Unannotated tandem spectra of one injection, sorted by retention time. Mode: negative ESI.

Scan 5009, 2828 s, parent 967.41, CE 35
(849.763 1000)
(512.705 606)

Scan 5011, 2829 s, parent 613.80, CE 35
(567.425 1000)
(595.465 922)
(370.378 914)

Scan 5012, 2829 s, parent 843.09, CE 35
(798.533 1000)
(738.565 309)
(697.346 247)
(828.519 219)
(833.431 189)
(530.372 145)
(519.229 125)

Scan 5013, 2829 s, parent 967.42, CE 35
(609.690 1000)
(949.651 636)
(280.242 464)

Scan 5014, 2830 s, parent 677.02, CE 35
(575.356 1000)
(311.484 791)
(488.972 421)

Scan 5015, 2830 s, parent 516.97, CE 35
(209.452 1000)

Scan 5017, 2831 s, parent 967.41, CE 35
(590.690 1000)
(757.558 562)
(869.707 352)

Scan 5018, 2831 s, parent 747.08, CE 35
(702.422 1000)
(703.548 304)
(658.535 63)

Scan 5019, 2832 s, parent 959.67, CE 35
(881.905 1000)
(760.330 693)
(589.110 409)
(752.705 292)
(923.402 256)

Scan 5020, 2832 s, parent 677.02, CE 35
(328.219 1000)
(326.267 396)

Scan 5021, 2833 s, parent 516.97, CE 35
(470.276 1000)
(417.630 714)
(213.256 577)

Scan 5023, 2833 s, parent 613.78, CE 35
(487.363 1000)
(533.189 709)

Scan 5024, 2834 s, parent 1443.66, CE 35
(1418.726 1000)
(1411.928 960)
(1288.578 694)
(540.461 574)
(1270.422 417)
(1407.603 340)
(1007.680 330)
(761.751 151)
(1213.252 151)
(1281.681 110)

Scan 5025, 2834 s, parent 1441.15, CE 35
(1247.691 1000)
(1421.171 678)
(1241.825 576)
(1251.889 238)

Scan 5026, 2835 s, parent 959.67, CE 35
(871.669 1000)
(471.408 287)
(900.130 282)
(506.859 271)
(711.423 226)
(938.211 192)
(862.877 160)
(910.706 147)
(855.015 126)
(604.608 69)
(937.505 62)

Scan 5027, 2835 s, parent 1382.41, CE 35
(895.470 1000)
(1266.866 583)
(838.597 231)
(1191.281 219)
(1186.596 133)

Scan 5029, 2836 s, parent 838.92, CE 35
(823.759 1000)
(688.206 838)
(716.665 361)
(814.812 312)
(723.125 272)
(731.630 251)
(482.299 123)
(740.676 117)
(817.765 83)
(824.689 73)
(714.410 67)
(820.861 65)
(689.071 58)
(610.094 49)
(679.629 48)
(483.442 43)
(697.310 42)
(732.527 41)

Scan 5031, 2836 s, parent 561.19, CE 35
(496.457 1000)
(485.122 955)

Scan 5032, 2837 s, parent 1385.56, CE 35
(1365.755 1000)
(1345.943 549)
(1341.645 484)
(1016.864 318)
(1157.918 305)
(756.264 277)
(673.352 212)
(1367.913 129)
(1096.470 128)

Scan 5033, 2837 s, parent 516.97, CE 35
(472.175 1000)
(499.506 562)
(472.841 264)

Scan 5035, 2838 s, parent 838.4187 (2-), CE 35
(823.669 1000)
(688.102 952)
(723.058 361)
(716.669 355)
(731.609 277)
(815.169 172)
(482.449 161)
(814.477 156)
(740.443 109)
(1176.626 91)
(610.250 89)
(817.497 81)
(713.868 65)
(820.863 65)
(1376.672 63)
(679.436 51)
(725.516 42)
(714.574 42)

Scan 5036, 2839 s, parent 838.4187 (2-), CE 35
(823.772 1000)
(688.179 875)
(716.677 362)
(814.690 320)
(722.961 221)
(723.562 175)
(482.349 139)
(732.126 127)
(817.761 115)
(740.652 90)
(731.423 87)
(824.596 85)
(610.312 83)
(689.064 81)
(1176.650 79)
(820.813 57)
(815.648 55)
(1376.705 54)

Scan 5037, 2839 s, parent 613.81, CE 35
(361.483 1000)

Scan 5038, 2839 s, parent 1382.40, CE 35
(1078.725 1000)
(897.589 758)
(1364.172 196)

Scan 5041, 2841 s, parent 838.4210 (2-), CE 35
(688.204 1000)
(823.670 953)
(723.025 339)
(716.617 328)
(731.611 244)
(815.030 212)
(814.401 206)
(482.395 133)
(740.455 105)
(817.546 66)
(1176.721 62)
(713.949 56)
(609.917 56)
(681.161 51)
(725.628 49)
(1376.763 45)
(820.472 41)
(821.104 40)

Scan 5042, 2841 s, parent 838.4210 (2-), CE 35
(688.251 1000)
(823.765 865)
(723.134 274)
(716.712 270)
(814.693 259)
(731.729 242)
(740.675 156)
(482.415 115)
(817.781 112)
(824.645 104)
(610.090 85)
(820.960 71)
(1176.580 68)
(1376.633 46)

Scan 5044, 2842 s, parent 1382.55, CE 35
(1364.597 1000)
(631.208 665)
(1154.432 592)
(610.528 341)
(1153.780 267)
(997.583 262)
(651.145 234)
(939.440 233)

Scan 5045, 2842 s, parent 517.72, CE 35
(373.328 1000)
(473.100 909)
(491.717 755)

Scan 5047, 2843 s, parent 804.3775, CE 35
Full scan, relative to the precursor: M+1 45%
(786.412 1000)
(374.244 243)
(636.552 153)
(489.289 118)
(639.296 82)
(428.340 74)
(742.428 51)
(595.509 46)

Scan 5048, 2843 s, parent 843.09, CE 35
(828.581 1000)
(798.637 382)
(819.196 365)
(824.000 353)
(549.403 268)
(555.422 243)
(821.486 228)
(472.287 208)
(799.601 204)
(806.437 90)

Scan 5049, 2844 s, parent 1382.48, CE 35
(1138.888 1000)
(1195.647 726)
(961.814 456)

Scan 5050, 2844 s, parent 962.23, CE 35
(467.246 1000)
(867.394 652)
(943.590 622)
(487.191 533)
(715.845 406)
(328.659 356)
(917.573 321)
(797.371 239)
(734.434 218)

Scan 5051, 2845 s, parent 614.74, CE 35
(442.028 1000)

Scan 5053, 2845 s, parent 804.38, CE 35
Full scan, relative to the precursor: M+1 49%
(786.423 1000)
(374.218 265)
(636.408 163)
(489.354 151)
(639.325 119)
(428.230 77)
(742.576 51)
(595.448 45)

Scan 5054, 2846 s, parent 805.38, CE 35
(786.426 1000)
(787.484 470)
(374.193 294)
(489.276 155)
(636.405 154)
(428.299 89)
(639.344 78)
(637.422 65)
(375.256 64)
(595.398 51)
(490.297 46)
(471.402 41)

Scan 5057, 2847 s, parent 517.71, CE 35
(473.044 1000)
(190.922 223)

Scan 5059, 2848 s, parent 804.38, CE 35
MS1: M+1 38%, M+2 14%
(786.415 1000)
(374.207 291)
(489.419 168)
(636.462 129)
(428.347 77)
(639.347 66)
(742.535 53)
(595.361 47)

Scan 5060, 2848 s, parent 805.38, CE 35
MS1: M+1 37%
(786.421 1000)
(787.418 571)
(374.253 371)
(636.404 220)
(489.339 178)
(428.336 119)
(639.354 115)
(375.209 101)
(637.413 98)
(490.431 65)
(595.423 52)
(742.570 46)

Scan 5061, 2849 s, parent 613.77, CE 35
(605.127 1000)
(467.100 520)
(522.519 180)

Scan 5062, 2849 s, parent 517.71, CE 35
(427.195 1000)

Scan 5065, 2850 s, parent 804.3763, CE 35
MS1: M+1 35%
(786.399 1000)
(787.520 483)
(374.214 304)
(489.332 184)
(636.374 156)
(639.404 107)
(375.316 74)
(637.391 74)
(428.235 74)
(490.349 61)
(429.187 52)

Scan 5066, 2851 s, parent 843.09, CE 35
(826.062 1000)
(821.464 942)
(797.759 711)
(820.321 436)
(412.317 427)
(715.407 352)
(510.105 334)
(531.470 263)
(576.758 253)
(574.424 228)
(599.287 210)
(532.347 192)

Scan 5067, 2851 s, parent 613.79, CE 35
(485.246 1000)

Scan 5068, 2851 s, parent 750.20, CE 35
(465.972 1000)

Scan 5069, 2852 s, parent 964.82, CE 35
(950.049 1000)
(946.514 317)
(911.154 230)
(947.603 156)
(836.768 145)
(938.001 103)
(930.432 45)
(478.307 45)
(826.141 43)

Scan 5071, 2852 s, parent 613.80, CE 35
(460.155 1000)
(354.526 624)

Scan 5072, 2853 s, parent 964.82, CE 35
(834.470 1000)
(946.650 723)
(618.608 426)
(660.485 349)
(826.079 342)
(837.653 255)
(752.613 209)
(950.313 176)
(575.646 165)

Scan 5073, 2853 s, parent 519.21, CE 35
(223.989 1000)
(502.195 723)

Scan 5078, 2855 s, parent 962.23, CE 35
(943.457 1000)
(944.490 430)
(432.335 323)
(431.436 311)
(657.469 150)
(886.522 146)
(547.153 124)
(842.815 101)
(792.634 85)
(887.454 80)
(656.399 80)
(671.698 64)
(791.638 52)
(775.392 45)
(899.565 42)

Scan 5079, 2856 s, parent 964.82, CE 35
(795.464 1000)
(834.335 739)
(944.288 660)
(946.709 443)
(569.415 259)
(947.429 243)
(819.107 221)
(598.468 209)
(585.191 187)
(548.573 110)
(955.147 99)
(591.709 97)

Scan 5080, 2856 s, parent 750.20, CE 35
(604.455 1000)

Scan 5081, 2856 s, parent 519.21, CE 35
(501.287 1000)
(357.200 293)
(292.816 265)
(475.140 194)

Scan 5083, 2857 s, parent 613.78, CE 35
(577.118 1000)
(567.393 913)

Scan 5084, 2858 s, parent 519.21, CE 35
(453.203 1000)
(280.131 800)
(501.506 791)
(393.390 714)

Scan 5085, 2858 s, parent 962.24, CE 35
(943.430 1000)
(432.343 231)
(431.296 225)
(944.566 185)
(547.487 107)
(886.658 107)
(842.574 86)
(546.378 54)
(791.507 52)
(656.522 49)
(374.341 46)
(627.502 46)
(657.657 41)

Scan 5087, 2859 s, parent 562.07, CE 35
(497.541 1000)
(543.232 389)

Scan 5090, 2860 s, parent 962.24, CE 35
(943.432 1000)
(431.304 211)
(944.407 178)
(432.389 136)
(657.323 87)
(546.489 82)
(899.523 74)
(886.364 72)
(547.377 56)
(796.765 48)
(842.678 48)
(628.571 41)

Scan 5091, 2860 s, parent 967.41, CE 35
(806.865 1000)
(523.265 575)
(949.866 570)
(589.364 486)
(945.601 437)
(775.270 369)
(819.387 291)

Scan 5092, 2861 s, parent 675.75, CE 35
(531.960 1000)
(629.709 571)
(657.464 489)
(636.090 378)
(370.050 141)
(319.249 120)

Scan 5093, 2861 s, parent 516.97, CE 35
(498.374 1000)

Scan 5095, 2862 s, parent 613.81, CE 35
(483.009 1000)
(595.124 672)
(569.493 483)
(249.526 372)

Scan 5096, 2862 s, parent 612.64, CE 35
(569.393 1000)
(355.966 759)
(238.032 625)

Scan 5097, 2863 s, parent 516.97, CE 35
(429.212 1000)
(351.498 460)
(480.464 228)

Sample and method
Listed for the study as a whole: food metagenome, blank sample
Instrument: LTQ-FT (Thermo Fisher Scientific)
Sample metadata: organism: food metagenome; food: Liquid milk
Title: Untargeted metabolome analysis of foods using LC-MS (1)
